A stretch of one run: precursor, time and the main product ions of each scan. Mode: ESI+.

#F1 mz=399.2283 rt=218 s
LARGE (over 20%)	86.1022, 110.0755, 120.0843, 129.1053, 143.1193, 157.0978, 171.1148, 173.1312, 175.1194, 212.1018

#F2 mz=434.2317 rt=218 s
LARGE (over 20%)	143.1208, 147.0469, 159.0934, 204.1025, 232.1402, 245.0902, 246.0957, 262.1183, 292.2016, 345.2243

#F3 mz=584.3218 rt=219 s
LARGE (over 20%)	177.0897, 183.1512, 201.1232, 211.1449, 215.1396, 226.1181, 229.1547, 286.1782, 479.2568, 479.7552

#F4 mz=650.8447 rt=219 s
LARGE (over 20%)	147.1180, 187.1102, 187.1434, 229.1525, 243.1314, 314.1700, 647.3442, 648.3472, 649.3300, 650.8469

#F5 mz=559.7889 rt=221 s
LARGE (over 20%)	131.0845, 136.0785, 159.0787, 185.1292, 215.1383, 229.1184, 274.1020, 302.0995, 315.1686, 445.2715

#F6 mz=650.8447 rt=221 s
LARGE (over 20%)	650.8472
MEDIUM (5 to 20%)	143.1207, 171.1122, 203.1028, 229.1554, 230.0775, 232.1407, 359.1187, 458.3106, 488.1565

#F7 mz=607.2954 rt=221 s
LARGE (over 20%)	237.1235, 265.1171
MEDIUM (5 to 20%)	120.0857, 235.1179, 238.1267, 266.1218, 412.1888, 589.3317, 605.3516, 607.3011

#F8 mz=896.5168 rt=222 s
LARGE (over 20%)	229.1545, 314.1438, 343.1960, 466.2619, 537.3093, 554.3250, 651.3425, 668.3715, 669.3694, 896.5201

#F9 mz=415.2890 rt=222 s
LARGE (over 20%)	86.1018, 110.0744, 157.1361, 185.1294
MEDIUM (5 to 20%)	120.0827, 132.1036, 136.0788, 156.0785, 159.0918, 231.1698

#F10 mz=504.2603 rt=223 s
LARGE (over 20%)	86.1012, 110.0760, 120.0848, 132.1045, 155.0847, 195.0889, 203.1386, 215.1404, 226.1212, 357.2113

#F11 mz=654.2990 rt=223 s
LARGE (over 20%)	143.1214, 171.1151, 201.1237, 215.1392, 270.1795, 637.2464, 650.8458, 651.3499, 651.8511, 652.3581

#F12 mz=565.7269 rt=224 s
LARGE (over 20%)	86.1028, 120.0840, 129.1060, 143.1207, 171.1144, 201.1268, 215.1383, 229.1524, 242.1481, 277.1179

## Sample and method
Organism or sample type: Mus musculus
Acquired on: maXis 4G
Material: ileum
Treatment: PLT bile acid gavage
Extract: methanol-water (7:3)
Study: Bile acids gavage experiment
Repository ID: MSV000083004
